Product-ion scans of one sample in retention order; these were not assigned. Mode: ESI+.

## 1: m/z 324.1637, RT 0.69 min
MAIN PEAKS | 164.0929 183.1499 210.0894 229.1556 269.1613 272.1360 292.1654
OTHER PEAKS | 112.0869 200.1525 301.1602

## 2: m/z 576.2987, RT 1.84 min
MAIN PEAKS | 110.0702 120.0800 217.1221 229.1558 245.1288 314.1721 331.1604 350.1386 428.2159 576.2949

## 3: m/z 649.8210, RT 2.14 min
MAIN PEAKS | 217.1194 314.1722 649.8207
OTHER PEAKS | 221.1048 235.1196 285.1017 315.1753 413.1613 493.2398 541.7659

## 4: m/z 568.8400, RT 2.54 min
MAIN PEAKS | 226.1204 230.1153
OTHER PEAKS | 86.0959 115.0871 129.1026 198.1251 213.0891 231.1180 339.2058 468.2486

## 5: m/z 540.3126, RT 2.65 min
MAIN PEAKS | 200.1420 215.1414
OTHER PEAKS | 86.0970 155.1197 183.1147 183.1501 211.1450 216.1426 228.1367 417.7420

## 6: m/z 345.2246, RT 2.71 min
MAIN PEAKS | 86.0965 110.0719 116.0719 178.1357 223.1573 229.1568 251.1535
OTHER PEAKS | 183.1513 217.1531 255.1754

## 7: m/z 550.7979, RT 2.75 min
MAIN PEAKS | 136.0767 230.1162
OTHER PEAKS | 155.0834 213.0903 217.1349 231.1177 235.1469 263.1418 337.2274 365.2221

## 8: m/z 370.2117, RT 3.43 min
MAIN PEAKS | 178.0598 206.0574 229.1552 273.1342 301.1287
OTHER PEAKS | 86.0969 160.0491 183.1480 188.0439 274.1370

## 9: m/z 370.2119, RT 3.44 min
MAIN PEAKS | 178.0617 206.0555 229.1563 273.1355 301.1302
OTHER PEAKS | 86.0981 183.1475 188.0461 274.1381 302.1337

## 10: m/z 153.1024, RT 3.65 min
MAIN PEAKS | 153.1008
OTHER PEAKS | 80.0511 111.0086 115.9999 122.0831 124.0514 126.0500 131.9766 135.0867 140.0434

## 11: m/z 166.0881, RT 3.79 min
MAIN PEAKS | 120.0803 166.0897
OTHER PEAKS | 75.0199 84.9609 103.0541 121.0861 124.0870 125.9772 139.1261 162.0089

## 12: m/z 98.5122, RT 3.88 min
MAIN PEAKS | 87.0019 96.0092
OTHER PEAKS | 74.9765 85.9968 88.0369 95.9279

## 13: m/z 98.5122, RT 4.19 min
MAIN PEAKS | 87.0063 96.0093
OTHER PEAKS | 88.0221 89.0023

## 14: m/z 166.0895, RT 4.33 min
MAIN PEAKS | 103.0536 120.0799 124.0886 166.0897
OTHER PEAKS | 84.9612 91.0564 107.0535 119.0776 121.0818 125.0686

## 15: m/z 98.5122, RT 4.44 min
MAIN PEAKS | 87.0040 96.0095
OTHER PEAKS | 88.0237

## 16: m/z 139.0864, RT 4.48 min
MAIN PEAKS | 139.0896
OTHER PEAKS | 97.0298 108.0710 121.0744 122.8700 126.9629 128.1480 130.9634 137.0708

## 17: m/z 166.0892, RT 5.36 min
MAIN PEAKS | 120.0806 124.0869
OTHER PEAKS | 84.9593 102.9755 103.0504 107.0490 107.9695 133.0779 135.0864 149.0643

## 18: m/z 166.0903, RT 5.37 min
MAIN PEAKS | 120.0792 124.0882 166.0941
OTHER PEAKS | 84.9610 103.0541 125.9879 148.0797 149.0619 150.0298 161.9752

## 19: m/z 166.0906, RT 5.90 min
MAIN PEAKS | 120.0806 124.0829
OTHER PEAKS | 84.9617 103.0566 107.0477 125.0933 134.0834 140.1263 150.0632 160.0310

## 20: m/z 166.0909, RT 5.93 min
MAIN PEAKS | 120.0815 121.0865 124.0871
OTHER PEAKS | 84.9568 102.9729 107.0562 122.0957 137.1092 149.0646 160.9699

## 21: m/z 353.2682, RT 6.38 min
MAIN PEAKS | 86.1008 115.0875 166.0581 229.0572 230.1435 231.1406 272.0665 293.2677 315.1068 331.3090

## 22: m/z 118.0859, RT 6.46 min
MAIN PEAKS | 118.0842
OTHER PEAKS | 94.9428 97.0165

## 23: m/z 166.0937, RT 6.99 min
MAIN PEAKS | 120.0795 124.0875 166.0935
OTHER PEAKS | 93.0737 106.0738 121.0819 125.0862 131.0472 148.0850 149.0565

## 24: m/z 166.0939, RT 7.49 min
MAIN PEAKS | 120.0798 124.0868 166.0962
OTHER PEAKS | 119.0556 121.0858 125.0727 148.0848 148.1123 149.0589 149.0807

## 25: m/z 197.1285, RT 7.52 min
MAIN PEAKS | 197.1251
OTHER PEAKS | 138.0675 141.0576 141.1389 154.0767 174.9660

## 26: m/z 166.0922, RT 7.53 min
MAIN PEAKS | 120.0810 124.0881
OTHER PEAKS | 107.0610 120.1418 124.0584 125.0682 125.0875 131.0536 148.0912 149.0590

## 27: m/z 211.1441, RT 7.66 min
MAIN PEAKS | 211.1403
OTHER PEAKS | 86.0955 87.0589 109.0996 126.0918 137.1088 150.0603 169.0784 193.0958 195.0745

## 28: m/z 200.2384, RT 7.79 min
MAIN PEAKS | 200.2398
OTHER PEAKS | 123.9698 130.9445 153.9804 159.9592 169.9547 173.1306 177.9592 182.0763 182.9644

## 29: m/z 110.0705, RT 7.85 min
MAIN PEAKS | 110.0719
OTHER PEAKS | 89.0024 93.0452 97.0122

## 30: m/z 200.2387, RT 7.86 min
MAIN PEAKS | 200.2395
OTHER PEAKS | 80.9501 86.0947 120.0850 128.1416 135.9876 178.1232

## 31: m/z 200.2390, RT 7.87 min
MAIN PEAKS | 200.2397
OTHER PEAKS | 80.9495 97.0332 115.0894 133.0807 156.1052 156.9855 158.9634 160.0845

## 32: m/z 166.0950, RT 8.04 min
MAIN PEAKS | 120.0795 124.0871 166.0984
OTHER PEAKS | 84.0476 103.0519 107.0477 125.0761 125.1058 138.0866 148.0887

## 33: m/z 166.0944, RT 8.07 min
MAIN PEAKS | 120.0800 124.0856 166.0972
OTHER PEAKS | 103.0577 107.0443 108.0227 121.0777 125.0750 131.0444 149.0635

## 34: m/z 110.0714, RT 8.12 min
MAIN PEAKS | 110.0695
OTHER PEAKS | 87.0017 92.0489 98.0099 106.9961

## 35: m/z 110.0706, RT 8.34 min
MAIN PEAKS | 110.0728
OTHER PEAKS | 84.0473 97.0139

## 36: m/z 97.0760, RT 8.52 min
MAIN PEAKS | 97.0759
OTHER PEAKS | 95.0606

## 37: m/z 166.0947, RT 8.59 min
MAIN PEAKS | 120.0816 124.0872 166.0976
OTHER PEAKS | 84.0461 125.0782 126.0754 138.1006 148.0892 149.0592 152.0850

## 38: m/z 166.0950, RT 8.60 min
MAIN PEAKS | 120.0798 124.0863 166.0981
OTHER PEAKS | 81.0373 85.0428 95.0584 110.0740 121.0796 125.0824 132.0644

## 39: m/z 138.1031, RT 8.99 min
MAIN PEAKS | 138.1052
OTHER PEAKS | 80.9468 83.0614 108.0589 110.0740 111.0996 120.0466 121.1076

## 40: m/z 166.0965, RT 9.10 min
MAIN PEAKS | 120.0820 124.0870 166.0979
OTHER PEAKS | 83.0614 103.0520 107.0570 121.0835 125.0835 148.0907 149.0789

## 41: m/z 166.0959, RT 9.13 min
MAIN PEAKS | 120.0818 124.0880 166.0974
OTHER PEAKS | 83.0587 84.0411 107.0539 121.0853 125.0722 131.0516 148.0886

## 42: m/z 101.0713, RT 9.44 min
MAIN PEAKS | 101.0728
OTHER PEAKS | 98.0066

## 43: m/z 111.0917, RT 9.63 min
MAIN PEAKS | 111.0933
OTHER PEAKS | 83.0610 97.0089 106.0161 109.0086

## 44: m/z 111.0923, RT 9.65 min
MAIN PEAKS | 111.0916
OTHER PEAKS | 107.0066

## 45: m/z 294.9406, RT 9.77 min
MAIN PEAKS | 90.9778 158.9640
OTHER PEAKS | 83.0840 119.0582 139.1514 148.0606 226.9544 235.2601 237.2273 252.0130

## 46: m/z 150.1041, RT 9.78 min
MAIN PEAKS | 80.9478 150.1061
OTHER PEAKS | 82.9346 90.9762 92.0448 108.0541 110.0826 133.0720 134.0740 135.0874

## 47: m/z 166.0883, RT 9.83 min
MAIN PEAKS | 120.0810 166.0903
OTHER PEAKS | 103.0532 121.0827 124.0877 149.0594

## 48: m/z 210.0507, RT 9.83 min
MAIN PEAKS | 210.0510
OTHER PEAKS | 80.9465 82.0655 95.0604 123.0946 137.0863 150.0521 151.0639 180.1146 193.0759

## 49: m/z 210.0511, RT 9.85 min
MAIN PEAKS | 210.0513
OTHER PEAKS | 80.9501 82.9463 119.0638 138.0597 150.1008 166.1116 168.0834 191.1071 193.1779

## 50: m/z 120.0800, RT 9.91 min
MAIN PEAKS | 103.0579 120.0810
OTHER PEAKS | 94.0673 105.0718 106.0656

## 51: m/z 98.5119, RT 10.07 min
MAIN PEAKS | 87.0044 96.0091 97.0093
OTHER PEAKS | 77.9984 82.9993 88.0043 90.9481 95.0113

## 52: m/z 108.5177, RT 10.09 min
MAIN PEAKS | 87.0041 96.0095
OTHER PEAKS | 77.9992 86.0058 95.0131 99.9467 105.0099

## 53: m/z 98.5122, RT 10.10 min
MAIN PEAKS | 87.0042 96.0093 97.0099
OTHER PEAKS | 77.9988 88.0041 90.9492 95.0105

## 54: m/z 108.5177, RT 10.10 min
MAIN PEAKS | 87.0039 96.0095
OTHER PEAKS | 77.9995 86.0061 95.0116 105.0148

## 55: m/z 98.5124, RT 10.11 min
MAIN PEAKS | 87.0041 96.0098 97.0090
OTHER PEAKS | 77.9985 88.0039 88.0229 95.0122

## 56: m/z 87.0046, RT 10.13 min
MAIN PEAKS | 74.9307 76.9989 87.0052

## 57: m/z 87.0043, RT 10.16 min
MAIN PEAKS | 87.0044
OTHER PEAKS | 75.0119 76.9998

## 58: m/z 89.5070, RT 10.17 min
MAIN PEAKS | 87.0041
OTHER PEAKS | 77.9990

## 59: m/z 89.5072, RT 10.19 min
MAIN PEAKS | 87.0041
OTHER PEAKS | 77.9985

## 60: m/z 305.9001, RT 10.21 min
MAIN PEAKS | 171.8658 179.8816 190.8717 208.8807 226.8945 246.8649 258.8806 264.8781 282.8860
OTHER PEAKS | 204.8701

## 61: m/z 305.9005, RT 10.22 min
MAIN PEAKS | 197.8901 215.9019 226.8966 254.8862 264.8731 282.8879
OTHER PEAKS | 179.8768 208.8794 224.9008 280.8871

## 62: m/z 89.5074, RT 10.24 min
MAIN PEAKS | 87.0043
OTHER PEAKS | 77.9993 86.0059

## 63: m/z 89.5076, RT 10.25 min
MAIN PEAKS | 87.0042
OTHER PEAKS | 77.9987 86.0064

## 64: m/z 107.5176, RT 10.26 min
MAIN PEAKS | 86.0071 95.0120 96.0085
OTHER PEAKS | 77.9998 79.9371 87.0033 88.9332 93.0223 98.0090 105.0143

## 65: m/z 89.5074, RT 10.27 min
MAIN PEAKS | 87.0043
OTHER PEAKS | 77.9989 86.0060

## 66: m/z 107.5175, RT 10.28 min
MAIN PEAKS | 77.9990 86.0062 87.0047 95.0118 96.0095
OTHER PEAKS | 77.0025 86.0304 98.0135 104.0193 105.0132

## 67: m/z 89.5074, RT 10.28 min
MAIN PEAKS | 87.0041
OTHER PEAKS | 77.9990 86.0069

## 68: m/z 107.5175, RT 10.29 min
MAIN PEAKS | 86.0081 87.0025 95.0119 96.0095
OTHER PEAKS | 88.9326 89.9386 97.0142 98.0123 100.9416 104.0196

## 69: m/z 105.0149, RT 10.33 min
MAIN PEAKS | 79.0538 99.0192

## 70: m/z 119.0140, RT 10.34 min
MAIN PEAKS | 96.0095 113.9644
OTHER PEAKS | 89.9697 90.9466 94.9469 97.0176 105.0173 105.9358 108.0192 112.9819

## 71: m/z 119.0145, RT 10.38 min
MAIN PEAKS | 87.0052 94.9447 96.0103 97.0098 105.0145 113.9653
OTHER PEAKS | 85.9430 95.0117 106.0353 108.0141

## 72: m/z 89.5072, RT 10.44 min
MAIN PEAKS | 87.0041
OTHER PEAKS | 77.9996 86.0065 86.9525

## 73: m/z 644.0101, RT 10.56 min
MAIN PEAKS | 644.0125
OTHER PEAKS | 211.0257 321.9342 379.8110 400.7610 420.9546 421.0212 486.8682 543.5281 564.9863

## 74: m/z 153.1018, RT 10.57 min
MAIN PEAKS | 135.0905 153.1039
OTHER PEAKS | 109.0787 111.9934 113.9640 118.0038 123.0937 140.0371 141.9737 149.9670

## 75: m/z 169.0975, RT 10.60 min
MAIN PEAKS | 169.0991
OTHER PEAKS | 112.9920 125.0424 125.0733 128.0478 129.9776 137.9221 141.1094 144.9615 157.9839

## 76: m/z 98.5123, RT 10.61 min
MAIN PEAKS | 87.0041 96.0094
OTHER PEAKS | 77.9985 86.0066 88.0217 90.9499 96.1013 97.0096

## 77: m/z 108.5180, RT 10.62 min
MAIN PEAKS | 87.0031 96.0103
OTHER PEAKS | 82.9971 86.0052 87.0414 95.0134 96.0536 97.0109 99.0113 101.9409

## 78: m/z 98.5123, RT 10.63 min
MAIN PEAKS | 87.0039 96.0096
OTHER PEAKS | 77.9994 86.0061 88.0064 89.9688 90.9485 95.0120 97.0071

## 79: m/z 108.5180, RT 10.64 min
MAIN PEAKS | 87.0042 96.0093
OTHER PEAKS | 77.0014 78.0019 90.9438 97.0095 105.0133

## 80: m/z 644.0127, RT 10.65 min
MAIN PEAKS | 197.1306 644.0080
OTHER PEAKS | 97.0130 272.8543 315.7986 317.0728 336.7927 377.9719 500.8340 626.8494

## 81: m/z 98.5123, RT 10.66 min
MAIN PEAKS | 87.0035 96.0099
OTHER PEAKS | 86.0065 90.9442 95.0037 97.0112

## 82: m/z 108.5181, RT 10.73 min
MAIN PEAKS | 87.0047 96.0099
OTHER PEAKS | 82.9974 86.0055 90.9013 90.9468 95.0103 105.0159

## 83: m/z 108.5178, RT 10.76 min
MAIN PEAKS | 87.0042 96.0096
OTHER PEAKS | 77.9983 86.0082 88.0072 95.0135 98.9961 99.0173 99.9501 105.0162

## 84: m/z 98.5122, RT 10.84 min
MAIN PEAKS | 87.0044 96.0082
OTHER PEAKS | 78.0008 89.9449

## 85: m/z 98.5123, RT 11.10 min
MAIN PEAKS | 87.0043 96.0096
OTHER PEAKS | 74.9760 86.0045 87.1077 88.0041 89.9499 95.0139 96.0714

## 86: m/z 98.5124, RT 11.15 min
MAIN PEAKS | 87.0045 96.0097
OTHER PEAKS | 80.0147 86.0067 95.9606

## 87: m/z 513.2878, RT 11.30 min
MAIN PEAKS | 101.0685 120.0846 171.1522 172.1547 199.1512 217.1184 245.1143 246.1216
OTHER PEAKS | 217.1372 455.2658

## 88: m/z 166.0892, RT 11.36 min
MAIN PEAKS | 120.0820 124.0874
OTHER PEAKS | 84.9573 95.0775 123.0430 125.9885 142.0398 144.0751 149.0531 163.0661

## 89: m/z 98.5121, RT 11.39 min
MAIN PEAKS | 87.0047 96.0083
OTHER PEAKS | 86.0078 90.9455

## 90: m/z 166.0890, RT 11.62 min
MAIN PEAKS | 120.0813
OTHER PEAKS | 75.0251 103.0556 121.0821 124.0881 125.0935

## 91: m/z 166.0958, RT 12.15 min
MAIN PEAKS | 120.0849 124.0869 166.0968
OTHER PEAKS | 107.0622 120.0580 124.0569 125.0688 137.0483 139.0940 148.0929

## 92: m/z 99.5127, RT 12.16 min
MAIN PEAKS | 88.0061 97.0089
OTHER PEAKS | 75.0173 85.9436 87.0025 89.0022 96.8966 96.9126 98.0041

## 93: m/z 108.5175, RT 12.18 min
MAIN PEAKS | 87.0038 96.0093 97.0141
OTHER PEAKS | 82.0645 86.0068 88.0014 95.0100 106.0141 107.0094

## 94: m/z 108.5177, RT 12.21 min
MAIN PEAKS | 87.0045 96.0093 97.0088
OTHER PEAKS | 86.0068 90.9038 90.9471 97.9974 99.9482 105.0140 106.0152

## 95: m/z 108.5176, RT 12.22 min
MAIN PEAKS | 87.0039 96.0105
OTHER PEAKS | 97.0107 97.8978 99.9467 106.0135

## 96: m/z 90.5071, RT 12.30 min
MAIN PEAKS | 85.5224 87.0082 87.5043 88.0036

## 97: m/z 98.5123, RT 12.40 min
MAIN PEAKS | 87.0042 88.0049 96.0084 97.0095
OTHER PEAKS | 78.0031 82.9999 89.9659 95.0093 96.8587

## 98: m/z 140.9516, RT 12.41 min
MAIN PEAKS | 140.9505
OTHER PEAKS | 82.0266 101.9418 112.9613 116.9764 117.9254 120.0223 127.9667 128.9532 133.9532

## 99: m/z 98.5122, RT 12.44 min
MAIN PEAKS | 87.0041 96.0093
OTHER PEAKS | 79.9979 84.9404 88.0027 90.9508 97.0077

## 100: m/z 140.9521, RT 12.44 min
MAIN PEAKS | 118.9445 140.9520
OTHER PEAKS | 84.9572 89.9385 90.9501 113.1092 113.9379 118.9680 119.9329 129.9817

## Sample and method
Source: Escherichia coli
MS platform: maXis 4G
Preparation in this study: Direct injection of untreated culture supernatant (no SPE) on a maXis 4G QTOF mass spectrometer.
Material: culture supernatant
Extract: untreated, no SPE
Setting: American Gut bloom isolates
Method: direct injection, maXis 4G
Dataset: AMG Bloom Attack untreated supernatant
MassIVE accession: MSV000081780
